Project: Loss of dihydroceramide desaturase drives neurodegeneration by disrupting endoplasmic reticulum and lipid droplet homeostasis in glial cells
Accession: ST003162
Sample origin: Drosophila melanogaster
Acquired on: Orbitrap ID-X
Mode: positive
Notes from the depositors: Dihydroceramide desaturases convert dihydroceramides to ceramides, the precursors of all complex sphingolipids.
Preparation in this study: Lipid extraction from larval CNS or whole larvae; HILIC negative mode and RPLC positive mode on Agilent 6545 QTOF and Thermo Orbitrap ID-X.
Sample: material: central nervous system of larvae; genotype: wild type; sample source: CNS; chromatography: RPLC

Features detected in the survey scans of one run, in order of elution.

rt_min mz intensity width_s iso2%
1.30 340.894 7.7e4 4 -
1.30 605.023 5.8e4 3 -
1.31 352.055 3.3e5 4 -
1.31 262.907 3.0e5 4 -
1.31 242.917 2.9e5 4 -
1.31 220.935 2.7e5 4 -
1.31 342.847 2.6e5 4 -
1.31 305.001 2.2e5 5 -
1.31 260.027 2.1e5 4 -
1.31 585.374 1.8e5 5 -
1.31 596.664 1.1e5 3 -
1.31 238.045 9.0e4 5 -
1.31 320.865 8.9e4 3 -
1.31 481.023 8.7e4 3 -
1.31 460.762 8.5e4 3 -
1.31 762.621 7.5e4 2 -
1.31 542.699 7.3e4 3 -
1.31 757.665 7.1e4 2 -
1.31 216.985 6.8e4 4 -
1.31 484.788 6.5e4 5 -
1.31 384.858 6.4e4 5 -
1.31 462.806 6.3e4 3 -
1.31 266.878 6.3e4 4 -
1.31 244.896 6.0e4 3 -
1.31 453.924 5.8e4 3 -
1.31 238.967 5.8e4 4 -
1.31 392.034 5.8e4 3 -
1.31 602.979 5.5e4 2 -
1.31 475.906 5.5e4 2 -
1.31 230.964 5.0e4 7 -
1.31 341.931 4.8e4 2 -
1.31 516.723 4.7e4 2 -
1.31 624.960 4.7e4 2 -
1.31 493.996 4.5e4 3 -
1.31 527.158 4.3e4 3 -
1.31 514.679 3.3e5 3 -
1.31 454.723 3.2e5 2 -
1.31 284.889 3.1e5 4 -
1.31 256.821 3.0e5 3 -
1.31 516.676 2.7e5 3 -
1.31 314.779 2.7e5 2 -
1.31 574.634 2.6e5 2 -
1.31 333.965 2.6e5 4 -
1.31 422.788 2.5e5 3 -
1.31 374.037 2.4e5 4 -
1.31 288.860 2.4e5 4 -
1.31 400.759 2.3e5 3 -
1.31 364.829 2.3e5 4 -
1.31 572.637 2.2e5 3 -
1.31 306.871 2.0e5 5 -
1.31 372.738 1.9e5 2 -
1.31 482.744 1.8e5 3 -
1.31 632.593 1.8e5 2 -
1.31 480.747 1.7e5 3 -
1.31 512.682 1.6e5 2 -
1.31 538.981 1.6e5 3 -
1.31 424.785 1.6e5 3 -
1.31 540.978 1.5e5 3 -
1.31 312.782 1.5e5 2 -
1.31 576.631 1.5e5 2 -
1.31 428.700 1.4e5 2 -
1.31 355.947 1.4e5 4 -
1.31 634.590 1.4e5 2 -
1.31 690.552 1.4e5 2 -
1.31 570.640 1.3e5 2 -
1.31 400.806 1.3e5 3 -
1.31 342.800 1.3e5 3 -
1.31 548.611 1.2e5 2 -
1.31 518.673 1.2e5 3 -
1.31 598.661 1.1e5 3 -
1.31 311.983 1.1e5 4 -
1.31 460.714 1.1e5 3 -
1.31 538.705 1.0e5 3 -
1.31 300.876 1.0e5 3 -
1.31 692.549 1.0e5 2 -
1.31 258.170 1.0e5 4 -
1.31 656.619 1.0e5 3 -
1.31 543.023 9.9e4 3 -
1.31 656.895 9.2e4 2 -
1.31 688.554 9.1e4 2 -
1.31 402.803 8.8e4 3 -
1.31 344.844 8.6e4 3 -
1.31 600.981 8.4e4 2 -
1.31 486.658 8.3e4 2 -
1.31 748.510 8.2e4 2 -
1.31 458.765 8.2e4 3 -
1.31 658.616 8.2e4 3 -
1.31 366.826 8.1e4 3 -
1.31 844.442 8.0e4 2 -
1.31 842.445 7.9e4 2 -
1.31 628.599 7.2e4 2 -
1.31 600.658 7.1e4 2 -
1.31 774.530 6.5e4 2 -
1.31 770.536 6.4e4 2 -
1.31 224.906 6.4e4 4 -
1.31 484.741 6.4e4 2 -
1.31 750.507 6.3e4 2 -
1.31 772.533 6.2e4 2 -
1.31 654.898 6.1e4 2 -
1.31 654.622 6.0e4 2 -
